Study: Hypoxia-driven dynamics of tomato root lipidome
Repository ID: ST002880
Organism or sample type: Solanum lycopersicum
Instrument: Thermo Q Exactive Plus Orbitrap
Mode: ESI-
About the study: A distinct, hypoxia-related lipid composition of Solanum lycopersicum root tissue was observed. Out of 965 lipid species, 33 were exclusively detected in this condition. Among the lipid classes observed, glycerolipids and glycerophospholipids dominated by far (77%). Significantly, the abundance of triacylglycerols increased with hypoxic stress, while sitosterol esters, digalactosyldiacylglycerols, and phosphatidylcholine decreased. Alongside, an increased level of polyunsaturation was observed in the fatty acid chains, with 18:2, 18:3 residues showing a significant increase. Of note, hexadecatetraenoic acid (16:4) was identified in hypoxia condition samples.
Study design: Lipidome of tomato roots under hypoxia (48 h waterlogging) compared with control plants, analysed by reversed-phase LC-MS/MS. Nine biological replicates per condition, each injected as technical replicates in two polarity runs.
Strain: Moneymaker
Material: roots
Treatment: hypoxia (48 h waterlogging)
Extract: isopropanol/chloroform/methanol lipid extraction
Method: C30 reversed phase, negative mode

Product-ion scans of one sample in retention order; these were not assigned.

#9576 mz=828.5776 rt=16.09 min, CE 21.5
faint (up to 10%): 92.0666,113.0614,155.0651,219.2103,297.1079,564.3303,697.5220
intense (over 40%): 281.2489,828.5768

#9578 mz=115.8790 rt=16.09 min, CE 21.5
moderate (10 to 40%): 69.5130,69.5174
intense (over 40%): 99.9244

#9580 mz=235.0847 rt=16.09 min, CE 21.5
moderate (10 to 40%): 71.0851,71.0882,73.9303,89.9243,102.9322,106.9271,173.0113,176.0261
intense (over 40%): 71.0803,90.9322,128.9844,145.0160,146.9585,178.0406

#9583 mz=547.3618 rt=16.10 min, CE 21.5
moderate (10 to 40%): 68.9943
intense (over 40%): 112.9843

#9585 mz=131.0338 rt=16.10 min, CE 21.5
faint (up to 10%): 53.0085,85.0646,98.9378,118.1047,131.0337
moderate (10 to 40%): 87.0436,99.9244
intense (over 40%): 113.9249

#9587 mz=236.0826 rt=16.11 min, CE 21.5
faint (up to 10%): 53.0090,204.1282
moderate (10 to 40%): 91.9299,103.9189,174.0090,203.9410,204.9401,236.0831
intense (over 40%): 176.0245,178.0401

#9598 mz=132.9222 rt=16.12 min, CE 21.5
faint (up to 10%): 71.0770,100.9322,116.9195
moderate (10 to 40%): 132.9222
intense (over 40%): 115.9194

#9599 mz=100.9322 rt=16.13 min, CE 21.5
faint (up to 10%): 70.4631
intense (over 40%): 100.9322

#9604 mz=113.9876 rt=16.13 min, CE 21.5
faint (up to 10%): 57.0333,59.0486
moderate (10 to 40%): 97.9299,113.9877
intense (over 40%): 68.9942,69.9976

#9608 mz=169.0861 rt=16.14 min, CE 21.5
faint (up to 10%): 83.0497,97.0641,125.0595,141.0545
intense (over 40%): 125.0959,169.0861

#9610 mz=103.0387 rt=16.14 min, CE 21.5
faint (up to 10%): 59.0487
moderate (10 to 40%): 57.0331,99.9242,100.9245,103.0386
intense (over 40%): 68.8871

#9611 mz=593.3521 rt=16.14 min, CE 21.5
faint (up to 10%): 84.1073,207.9601,239.9967,245.8576,312.1454,431.9950,520.3311
moderate (10 to 40%): 100.9321
intense (over 40%): 115.9191,158.9745

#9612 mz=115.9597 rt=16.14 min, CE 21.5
faint (up to 10%): 71.0830
intense (over 40%): 99.9244

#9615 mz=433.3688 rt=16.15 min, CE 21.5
faint (up to 10%): 389.3792
intense (over 40%): 433.3687

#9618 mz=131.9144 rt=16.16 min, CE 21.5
faint (up to 10%): 70.0902,99.9243,100.9322
intense (over 40%): 115.9194

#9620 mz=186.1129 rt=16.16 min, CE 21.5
faint (up to 10%): 55.9500,80.8780,99.9240,122.8890,139.8882
moderate (10 to 40%): 142.8970,158.8922
intense (over 40%): 125.0958,186.1126

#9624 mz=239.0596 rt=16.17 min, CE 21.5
faint (up to 10%): 71.0521,88.9412
moderate (10 to 40%): 71.0562,195.1388
intense (over 40%): 223.0278

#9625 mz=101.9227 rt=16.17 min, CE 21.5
intense (over 40%): 99.9243,101.9227

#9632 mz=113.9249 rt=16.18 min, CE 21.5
faint (up to 10%): 57.0329,59.0487
moderate (10 to 40%): 97.9300
intense (over 40%): 68.9942,69.9976,113.9249

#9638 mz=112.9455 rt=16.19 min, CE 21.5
intense (over 40%): 68.9943

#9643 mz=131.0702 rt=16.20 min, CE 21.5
faint (up to 10%): 71.9916,110.1073,113.0232
moderate (10 to 40%): 85.0644,87.0437,99.9242,131.0702
intense (over 40%): 113.9249

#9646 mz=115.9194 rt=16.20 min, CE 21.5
faint (up to 10%): 97.2667
moderate (10 to 40%): 99.9243
intense (over 40%): 115.9194

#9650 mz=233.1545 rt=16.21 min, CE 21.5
faint (up to 10%): 83.0489,87.9667,200.9399
intense (over 40%): 233.1541

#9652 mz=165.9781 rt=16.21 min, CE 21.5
faint (up to 10%): 77.8754,134.0052
intense (over 40%): 165.9781

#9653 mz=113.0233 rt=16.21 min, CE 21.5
faint (up to 10%): 68.8826
intense (over 40%): 68.9942

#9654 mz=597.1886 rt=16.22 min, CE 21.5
faint (up to 10%): 82.9186,153.1469,270.1409,272.0849,310.2187,341.3696,378.8127
moderate (10 to 40%): 100.9323,112.9843
intense (over 40%): 115.9193,158.9744

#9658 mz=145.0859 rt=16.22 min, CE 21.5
faint (up to 10%): 83.0487,99.0802,99.9243,101.0594,101.9324,116.9195,116.9273,145.0863
moderate (10 to 40%): 68.8985
intense (over 40%): 100.9322,115.9194

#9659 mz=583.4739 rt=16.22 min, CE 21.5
faint (up to 10%): 61.8907,100.9319,115.9193,122.0949,144.9225,411.4485,539.4876
intense (over 40%): 583.4735

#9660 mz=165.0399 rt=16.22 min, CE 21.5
faint (up to 10%): 71.0774,74.0679
moderate (10 to 40%): 71.0828,71.0868
intense (over 40%): 121.0282,149.0084,165.0398

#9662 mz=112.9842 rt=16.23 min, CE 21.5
faint (up to 10%): 112.9842
intense (over 40%): 68.9942

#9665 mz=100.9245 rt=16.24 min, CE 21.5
faint (up to 10%): 83.9286
intense (over 40%): 100.9246

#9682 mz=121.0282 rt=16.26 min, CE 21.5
faint (up to 10%): 55.5774,59.4160,63.4233,69.2901,94.0285
moderate (10 to 40%): 70.7088
intense (over 40%): 121.0282

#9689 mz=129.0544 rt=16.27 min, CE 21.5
moderate (10 to 40%): 88.8655
intense (over 40%): 84.9836,85.0280,101.0226,129.0542

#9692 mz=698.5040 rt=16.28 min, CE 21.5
faint (up to 10%): 71.0783,71.0874
moderate (10 to 40%): 71.0837,100.9320,115.9194
intense (over 40%): 158.9744

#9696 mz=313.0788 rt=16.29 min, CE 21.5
faint (up to 10%): 52.0286,159.8694,170.9037,230.7449,255.2322,297.0481
intense (over 40%): 70.0591,75.0073,91.0206

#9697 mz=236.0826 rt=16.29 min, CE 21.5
faint (up to 10%): 51.9014,90.9227,128.8475,133.1013,146.9381
moderate (10 to 40%): 91.9300,103.9191,174.0089,190.9275,236.0825
intense (over 40%): 176.0243,178.0401

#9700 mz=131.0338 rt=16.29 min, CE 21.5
moderate (10 to 40%): 85.0644,99.9242,131.0336
intense (over 40%): 87.0437,113.9249

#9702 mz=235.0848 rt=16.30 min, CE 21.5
moderate (10 to 40%): 102.9319,106.9270,128.9845,146.9587,173.0109,176.0240,178.0402
intense (over 40%): 90.9320,145.0159

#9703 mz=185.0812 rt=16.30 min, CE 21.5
moderate (10 to 40%): 69.0719,123.0802,125.0959,141.0527
intense (over 40%): 140.8989,141.0909,156.8935,185.0813

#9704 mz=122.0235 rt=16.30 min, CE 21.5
moderate (10 to 40%): 80.9606,81.8765,94.0283
intense (over 40%): 122.0235

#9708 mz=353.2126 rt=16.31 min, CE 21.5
faint (up to 10%): 70.9340,71.0750,71.0895,102.9303,248.1646
moderate (10 to 40%): 71.0817,71.0863
intense (over 40%): 353.2122

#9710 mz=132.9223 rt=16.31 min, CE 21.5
faint (up to 10%): 100.9322,116.9195
moderate (10 to 40%): 132.9222
intense (over 40%): 115.9194

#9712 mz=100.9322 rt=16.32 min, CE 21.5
faint (up to 10%): 71.1052
intense (over 40%): 100.9322

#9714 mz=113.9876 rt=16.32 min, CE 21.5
faint (up to 10%): 57.0329,59.0488
moderate (10 to 40%): 97.9298,113.9877
intense (over 40%): 68.9943,69.9976

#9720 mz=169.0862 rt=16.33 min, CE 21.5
faint (up to 10%): 71.0486,83.0489,106.8532,130.9313,141.0909
moderate (10 to 40%): 125.0595
intense (over 40%): 125.0960,169.0864

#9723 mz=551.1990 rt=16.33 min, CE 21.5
faint (up to 10%): 68.9944,187.8766,235.9140,289.8634
intense (over 40%): 112.9842

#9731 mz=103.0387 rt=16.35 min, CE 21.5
faint (up to 10%): 84.0598
moderate (10 to 40%): 59.0487,100.9247,103.0387
intense (over 40%): 57.0331

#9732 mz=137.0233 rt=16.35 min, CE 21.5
moderate (10 to 40%): 108.0205
intense (over 40%): 93.0331,137.0235

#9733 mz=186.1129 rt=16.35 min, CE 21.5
faint (up to 10%): 53.9082,139.8884,142.8967,158.8919
intense (over 40%): 125.0959,186.1127

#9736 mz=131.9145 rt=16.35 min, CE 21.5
faint (up to 10%): 71.0846,71.0881,99.9242,100.9322
intense (over 40%): 115.9194

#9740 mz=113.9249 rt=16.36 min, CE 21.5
faint (up to 10%): 59.0488
moderate (10 to 40%): 97.9299
intense (over 40%): 68.9943,69.9976,113.9250

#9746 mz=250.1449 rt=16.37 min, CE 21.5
faint (up to 10%): 103.9188,123.0981,126.0679,134.9859,177.8649,183.7820,204.9796
intense (over 40%): 250.1449

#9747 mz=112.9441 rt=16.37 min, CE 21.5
intense (over 40%): 68.9943

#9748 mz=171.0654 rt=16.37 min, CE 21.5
faint (up to 10%): 90.1231
moderate (10 to 40%): 127.1114
intense (over 40%): 70.9408,127.0752,171.0653

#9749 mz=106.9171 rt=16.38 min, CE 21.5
moderate (10 to 40%): 60.0474,65.9971,89.9241,95.1273
intense (over 40%): 106.9170

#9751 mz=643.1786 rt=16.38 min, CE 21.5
faint (up to 10%): 71.0781,71.0872,203.0752
moderate (10 to 40%): 71.0834,100.9320
intense (over 40%): 115.9196,158.9746

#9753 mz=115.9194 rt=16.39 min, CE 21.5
moderate (10 to 40%): 99.9243
intense (over 40%): 115.9194

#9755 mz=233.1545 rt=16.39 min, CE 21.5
faint (up to 10%): 82.9066,83.0486,173.1636,188.9423,219.2187,219.2374
intense (over 40%): 233.1542

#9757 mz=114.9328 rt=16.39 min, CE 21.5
faint (up to 10%): 68.0424,69.9977,71.0488
moderate (10 to 40%): 68.9943,97.9298
intense (over 40%): 99.9243,114.9328

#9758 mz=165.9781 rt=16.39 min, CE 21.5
faint (up to 10%): 73.0675,134.0057,148.1336
intense (over 40%): 165.9781

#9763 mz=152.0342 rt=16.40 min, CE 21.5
faint (up to 10%): 88.9229,92.9275,122.0365
moderate (10 to 40%): 70.9035,91.9301
intense (over 40%): 152.0343

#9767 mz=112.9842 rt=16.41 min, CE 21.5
faint (up to 10%): 112.9843
intense (over 40%): 68.9943

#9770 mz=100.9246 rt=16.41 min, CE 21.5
faint (up to 10%): 100.9019,100.9658
moderate (10 to 40%): 99.9244,100.9246
intense (over 40%): 100.9322

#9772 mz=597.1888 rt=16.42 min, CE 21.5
faint (up to 10%): 112.9842,148.8332,180.8489,296.9393,388.2059,500.6539,550.5256
moderate (10 to 40%): 100.9320
intense (over 40%): 68.8989,115.9195,158.9745

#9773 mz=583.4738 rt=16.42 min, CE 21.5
faint (up to 10%): 115.9191,119.0362,144.9221,193.8941,305.0508,441.1009,485.3964,539.4838,548.6441
intense (over 40%): 583.4729

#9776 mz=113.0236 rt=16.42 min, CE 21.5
intense (over 40%): 68.9943

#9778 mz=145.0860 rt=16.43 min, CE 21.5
faint (up to 10%): 83.0486,99.9243,101.0594,101.9325,116.9274
moderate (10 to 40%): 116.9195
intense (over 40%): 100.9322,115.9194

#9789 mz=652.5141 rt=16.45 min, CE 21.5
faint (up to 10%): 70.0635,177.0248,576.3824
moderate (10 to 40%): 68.9943,70.0593
intense (over 40%): 112.9843

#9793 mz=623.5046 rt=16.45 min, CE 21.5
faint (up to 10%): 205.1577,348.9521,513.9377
intense (over 40%): 623.5049

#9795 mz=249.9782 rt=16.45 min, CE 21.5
moderate (10 to 40%): 55.4755,72.5074,73.1944,81.4245,84.6614,87.5884,103.9188,160.6769,179.6664,204.9793
intense (over 40%): 70.3471,70.3513

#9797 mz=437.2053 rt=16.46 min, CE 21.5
faint (up to 10%): 68.9942,97.0470,153.9400,297.8008,402.7037
moderate (10 to 40%): 71.0815,71.0864,71.0895
intense (over 40%): 112.9842

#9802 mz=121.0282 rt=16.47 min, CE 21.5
faint (up to 10%): 70.0625,94.0283,100.9250
moderate (10 to 40%): 70.0582
intense (over 40%): 121.0282

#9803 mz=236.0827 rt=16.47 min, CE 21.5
faint (up to 10%): 79.8770,96.0623,135.9923
moderate (10 to 40%): 91.9299,103.9187,145.9294,174.0087,236.0829
intense (over 40%): 176.0244,178.0401

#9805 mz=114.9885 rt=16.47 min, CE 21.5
faint (up to 10%): 114.9884
moderate (10 to 40%): 68.9943,97.9298
intense (over 40%): 99.9243

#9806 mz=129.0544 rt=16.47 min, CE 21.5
moderate (10 to 40%): 85.9442,87.0130
intense (over 40%): 84.9836,85.0280,99.9245,129.0544

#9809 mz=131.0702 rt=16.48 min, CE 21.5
faint (up to 10%): 56.0564,85.0642,98.9377
moderate (10 to 40%): 87.0437,99.9245,131.0700
intense (over 40%): 113.9249

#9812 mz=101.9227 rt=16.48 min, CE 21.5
faint (up to 10%): 54.9788,57.0331
intense (over 40%): 99.9244,101.9227

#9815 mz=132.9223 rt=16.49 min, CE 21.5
faint (up to 10%): 100.9321,116.9195
moderate (10 to 40%): 132.9222
intense (over 40%): 115.9194

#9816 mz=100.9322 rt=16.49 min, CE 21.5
faint (up to 10%): 83.9293
intense (over 40%): 100.9322

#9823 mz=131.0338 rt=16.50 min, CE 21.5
faint (up to 10%): 64.0256,74.9433,85.0644,98.9376
moderate (10 to 40%): 87.0437,99.9243,131.0340
intense (over 40%): 113.9250

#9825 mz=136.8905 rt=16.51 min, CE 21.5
faint (up to 10%): 70.0635,86.8983
moderate (10 to 40%): 70.0676,93.0331
intense (over 40%): 136.8906

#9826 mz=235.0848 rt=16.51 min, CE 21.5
moderate (10 to 40%): 51.0317,55.9174,90.9322,102.9321,103.9189,128.9840,150.8394,173.0107,178.0401,202.9393,207.1359
intense (over 40%): 145.0157,146.9587

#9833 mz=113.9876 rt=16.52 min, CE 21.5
faint (up to 10%): 57.0330,59.0485
moderate (10 to 40%): 97.9297,113.9877
intense (over 40%): 68.9943,69.9976

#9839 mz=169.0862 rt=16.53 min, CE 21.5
faint (up to 10%): 52.9438,53.9095,93.9094,97.0646,125.0596
moderate (10 to 40%): 169.0859
intense (over 40%): 125.0959

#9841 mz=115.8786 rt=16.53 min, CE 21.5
faint (up to 10%): 70.9394
intense (over 40%): 99.9243

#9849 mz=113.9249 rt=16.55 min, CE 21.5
faint (up to 10%): 57.0329,59.0487
moderate (10 to 40%): 69.9976,97.9298
intense (over 40%): 68.9942,113.9249

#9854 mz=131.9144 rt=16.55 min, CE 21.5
faint (up to 10%): 99.9244,100.9322
intense (over 40%): 115.9194

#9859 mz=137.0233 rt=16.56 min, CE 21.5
moderate (10 to 40%): 108.0206,122.1387
intense (over 40%): 93.0330,137.0233

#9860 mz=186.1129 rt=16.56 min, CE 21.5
faint (up to 10%): 127.8885,141.9039
moderate (10 to 40%): 142.8972,158.8927
intense (over 40%): 125.0959,186.1126

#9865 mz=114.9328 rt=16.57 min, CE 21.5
faint (up to 10%): 70.0794,70.0837
moderate (10 to 40%): 68.9942,97.9299
intense (over 40%): 99.9243,114.9328

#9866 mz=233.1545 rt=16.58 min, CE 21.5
faint (up to 10%): 60.9773,72.0938,133.9484,208.1267,219.2501
intense (over 40%): 233.1541
